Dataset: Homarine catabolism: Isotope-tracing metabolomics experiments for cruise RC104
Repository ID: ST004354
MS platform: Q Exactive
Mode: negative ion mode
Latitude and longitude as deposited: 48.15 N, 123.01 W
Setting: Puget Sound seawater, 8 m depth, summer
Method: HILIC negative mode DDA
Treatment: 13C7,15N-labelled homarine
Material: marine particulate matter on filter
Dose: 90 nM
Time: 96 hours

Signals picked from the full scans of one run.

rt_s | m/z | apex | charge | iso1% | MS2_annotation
307 | 61.0168 | 1.5e5 | - | - |
311 | 134.0459 | 3.0e6 | 1 | 5 |
311 | 135.0430 | 1.4e5 | 1 | 11 |
311 | 214.0801 | 1.3e5 | - | - |
312 | 61.0004 | 1.5e5 | - | - |
320 | 61.0166 | 1.4e5 | - | - |
323 | 81.0444 | 3.6e5 | - | - |
324 | 83.0237 | 3.1e5 | - | - |
325 | 106.0397 | 1.2e6 | 1 | 5 |
325 | 107.0350 | 2.2e5 | - | - |
325 | 109.0394 | 1.9e5 | - | - |
325 | 91.0288 | 1.5e5 | - | - |
325 | 132.0555 | 1.4e5 | - | - |
327 | 214.0808 | 1.3e5 | - | - |
333 | 61.9951 | 1.8e6 | - | - |
340 | 61.0003 | 1.3e5 | - | - |
341 | 96.9587 | 2.2e5 | - | - |
349 | 115.0387 | 1.5e5 | - | - |
358 | 61.0006 | 1.2e5 | - | - |
359 | 214.0807 | 1.2e5 | - | - |
364 | 91.0387 | 4.1e5 | 1 | 3 |
365 | 61.0166 | 1.3e5 | - | - |
365 | 61.0004 | 1.2e5 | - | - |
366 | 172.0063 | 1.8e5 | - | - |
370 | 136.0392 | 5.8e5 | 1 | 9 |
370 | 61.0169 | 1.4e5 | - | - |
370 | 214.0802 | 1.2e5 | - | - |
371 | 94.9792 | 3.4e6 | - | - |
374 | 106.0397 | 9.2e5 | - | - |
374 | 107.0350 | 1.4e5 | - | - |
380 | 243.0617 | 4.4e5 | 1 | 10 |
381 | 306.0575 | 3.2e5 | 1 | 11 |
381 | 214.0808 | 1.3e5 | - | - |
382 | 111.0186 | 1.0e6 | 1 | 6 |
382 | 164.0706 | 3.5e5 | - | - | C9H11NO2 [M-H]-
382 | 103.0135 | 1.2e5 | - | - |
385 | 107.0350 | 1.2e5 | - | - |
389 | 61.0006 | 1.2e5 | - | - |
394 | 96.9587 | 2.5e5 | - | - |
399 | 89.0230 | 1.1e6 | 1 | 4 |
399 | 61.0004 | 1.2e5 | - | - |
400 | 61.9953 | 1.6e6 | - | - |
404 | 61.0167 | 1.2e5 | - | - |
407 | 106.0397 | 1.0e6 | 1 | 5 |
407 | 107.0349 | 2.1e5 | - | - |
407 | 132.0554 | 1.5e5 | - | - |
408 | 152.0011 | 9.2e5 | - | - | C3H6NO4S-
413 | 96.9587 | 3.0e5 | - | - |
415 | 61.9951 | 1.6e6 | 1 | 1 |
415 | 214.0807 | 1.3e5 | - | - |
418 | 61.9951 | 1.7e6 | 1 | 1 |
420 | 135.0300 | 6.0e5 | 1 | 6 |
422 | 116.9272 | 2.2e5 | - | - |
423 | 61.9951 | 1.6e6 | - | - |
425 | 81.0444 | 2.6e5 | - | - |
432 | 61.9952 | 1.5e6 | - | - |
433 | 61.9870 | 1.3e6 | - | - |
437 | 61.9952 | 1.5e6 | - | - |
440 | 61.0168 | 1.3e5 | - | - |
442 | 283.1295 | 1.9e5 | 1 | 17 |
443 | 81.0444 | 2.0e5 | - | - |
446 | 130.0860 | 5.6e5 | 1 | 7 |
448 | 214.0806 | 1.3e5 | - | - |
451 | 132.0554 | 1.4e5 | - | - |
455 | 61.9870 | 1.8e6 | - | - |
455 | 100.9842 | 1.8e5 | - | - |
458 | 61.9953 | 1.4e6 | - | - |
470 | 61.0004 | 1.2e5 | - | - |
473 | 61.0006 | 1.4e5 | - | - |
474 | 61.9870 | 2.4e6 | - | - |
474 | 116.0704 | 4.7e5 | 1 | 6 |
475 | 128.0340 | 2.8e6 | 1 | 6 |
475 | 178.0711 | 7.0e5 | - | - |
475 | 159.0288 | 2.0e5 | - | - |
477 | 106.9795 | 1.2e5 | - | - |
478 | 124.9901 | 1.2e7 | 1 | 2 |
478 | 145.0507 | 1.3e5 | - | - |
478 | 82.0397 | 1.2e5 | - | - |
478 | 214.0807 | 1.2e5 | - | - |
479 | 139.0153 | 4.1e5 | - | - | C3H8O4P-
480 | 61.0165 | 1.3e5 | - | - |
482 | 96.9587 | 1.8e5 | - | - |
483 | 170.9958 | 5.7e5 | 1 | 5 | C3H7O6S-
488 | 145.0507 | 1.2e5 | - | - |
489 | 146.0447 | 2.8e5 | 1 | 7 |
495 | 82.9528 | 1.9e5 | - | - |
500 | 132.0554 | 1.8e5 | - | - |
500 | 214.0801 | 1.2e5 | - | - |
500 | 146.9648 | 1.2e5 | - | - |
500 | 116.9272 | 1.6e5 | - | - |
500 | 61.0167 | 1.4e5 | - | - |
505 | 136.0391 | 2.7e5 | 1 | 10 |
513 | 214.0803 | 1.9e5 | - | - |
518 | 242.0776 | 1.8e5 | 1 | 16 |
520 | 180.8411 | 3.4e5 | - | - |
520 | 61.0005 | 2.7e5 | - | - |
520 | 61.1150 | 2.2e5 | - | - |
520 | 61.0166 | 1.9e5 | - | - |
521 | 262.7381 | 2.8e5 | 1 | 13 |
521 | 184.8219 | 1.7e5 | - | - |
523 | 80.9154 | 2.8e7 | - | - |
523 | 78.9175 | 2.2e7 | - | - |
523 | 140.9180 | 4.4e6 | 1 | 1 |
523 | 61.9951 | 3.3e6 | - | - |
523 | 182.8240 | 3.8e5 | - | - |
523 | 180.8260 | 2.0e5 | - | - |
523 | 266.7340 | 1.3e5 | - | - |
524 | 62.9960 | 2.8e6 | - | - |
524 | 214.0808 | 1.6e5 | - | - |
525 | 178.8431 | 3.6e5 | - | - |
525 | 61.0007 | 2.5e5 | - | - |
525 | 305.6787 | 2.4e5 | - | - |
531 | 106.0397 | 1.5e6 | 1 | 5 |
531 | 107.0349 | 3.6e5 | - | - |
531 | 83.0237 | 3.6e5 | - | - |
531 | 109.0394 | 2.8e5 | - | - |
531 | 91.0287 | 2.2e5 | - | - |
531 | 132.0554 | 1.9e5 | - | - |
531 | 145.0507 | 1.7e5 | - | - |
532 | 152.9947 | 2.1e6 | 1 | 3 |
533 | 150.0409 | 4.7e5 | 1 | 7 | guanine, C5H5N5O [M-H]-
536 | 222.7640 | 2.0e5 | - | - |
536 | 175.0601 | 1.3e5 | - | - |
538 | 61.9870 | 2.1e6 | - | - |
538 | 294.6876 | 2.7e5 | - | - |
538 | 375.6041 | 2.3e5 | - | - |
538 | 296.6856 | 2.1e5 | - | - |
538 | 224.7621 | 1.6e5 | - | - |
538 | 373.6062 | 1.3e5 | - | - |
538 | 377.6021 | 1.3e5 | - | - |
541 | 303.6807 | 4.1e5 | - | - |
544 | 61.9870 | 1.8e6 | - | - |
544 | 301.6827 | 3.6e5 | - | - |
544 | 116.0704 | 2.1e5 | - | - |
546 | 106.0397 | 7.7e5 | - | - |
547 | 151.0250 | 3.3e5 | - | - |
548 | 75.0074 | 1.5e5 | - | - |
549 | 214.0802 | 1.2e5 | - | - |
553 | 304.6799 | 1.3e5 | - | - |
553 | 177.0394 | 1.3e5 | - | - |
554 | 90.9700 | 4.2e5 | - | - |
555 | 106.0397 | 1.3e6 | 1 | 4 |
555 | 74.9924 | 5.2e5 | - | - |
555 | 109.0394 | 2.7e5 | - | - |
555 | 107.0350 | 2.6e5 | - | - |
555 | 132.0554 | 1.6e5 | - | - |
555 | 61.0169 | 1.6e5 | - | - |
555 | 145.0508 | 1.2e5 | - | - |
557 | 83.0237 | 2.4e5 | - | - |
560 | 61.0007 | 1.5e5 | - | - |
562 | 61.0167 | 1.4e5 | - | - |
571 | 197.8071 | 4.6e5 | - | - |
571 | 195.8099 | 3.3e5 | - | - |
571 | 199.8042 | 2.3e5 | - | - |
571 | 206.7885 | 1.2e5 | - | - |
572 | 114.0547 | 5.0e5 | 1 | 6 |
573 | 136.8904 | 1.6e5 | - | - |
574 | 134.8934 | 5.2e5 | - | - |
576 | 61.9870 | 1.4e6 | - | - |
576 | 61.0167 | 1.4e5 | - | - |
578 | 182.9291 | 2.2e5 | 1 | 16 |
579 | 61.9870 | 1.5e6 | - | - |
579 | 205.9000 | 1.4e5 | - | - |
584 | 152.9947 | 3.9e6 | 1 | 3 |
590 | 61.9870 | 1.6e6 | - | - |
590 | 61.0169 | 1.2e5 | - | - |
592 | 83.0237 | 3.0e5 | - | - |
592 | 107.0350 | 1.7e5 | - | - |
594 | 94.9237 | 3.4e5 | - | - |
596 | 61.0007 | 1.4e5 | - | - |
597 | 155.0008 | 1.2e7 | 1 | 3 | C3H7O5S-
598 | 106.0397 | 8.0e5 | - | - |
598 | 212.9473 | 2.6e5 | 1 | 13 |
598 | 248.9242 | 1.4e5 | - | - |
603 | 215.0320 | 1.9e5 | - | - |
604 | 92.9585 | 2.4e5 | - | - |
609 | 177.0395 | 5.0e5 | 1 | 6 | 2-keto-3-deoxy-d-gluconic acid, C6H10O6 [M-H]-
614 | 61.0167 | 1.2e5 | - | - |
615 | 61.0006 | 1.2e5 | - | - |
623 | 127.0500 | 3.0e5 | 1 | 6 |
625 | 61.0167 | 1.2e5 | - | - |
633 | 154.0168 | 1.5e6 | - | - |
639 | 289.0693 | 3.3e6 | 1 | 11 |
639 | 106.0397 | 6.8e5 | - | - |
639 | 253.0925 | 2.9e5 | 1 | 11 |
640 | 245.0427 | 2.1e6 | - | - |
640 | 94.9237 | 6.0e5 | - | - |
642 | 217.0477 | 2.8e5 | 1 | 7 |
646 | 61.9870 | 9.9e6 | - | - |
646 | 195.9753 | 4.9e5 | - | - |
647 | 70.9447 | 3.8e6 | - | - |
647 | 140.9747 | 1.0e6 | - | - |
647 | 142.9717 | 9.7e5 | - | - |
647 | 87.9713 | 9.2e5 | - | - |
647 | 123.9480 | 3.4e5 | - | - |
647 | 193.9782 | 3.4e5 | - | - |
647 | 197.9724 | 2.3e5 | - | - |
649 | 89.9683 | 6.1e5 | - | - |
649 | 125.9451 | 3.4e5 | - | - |
649 | 144.9688 | 3.3e5 | - | - |
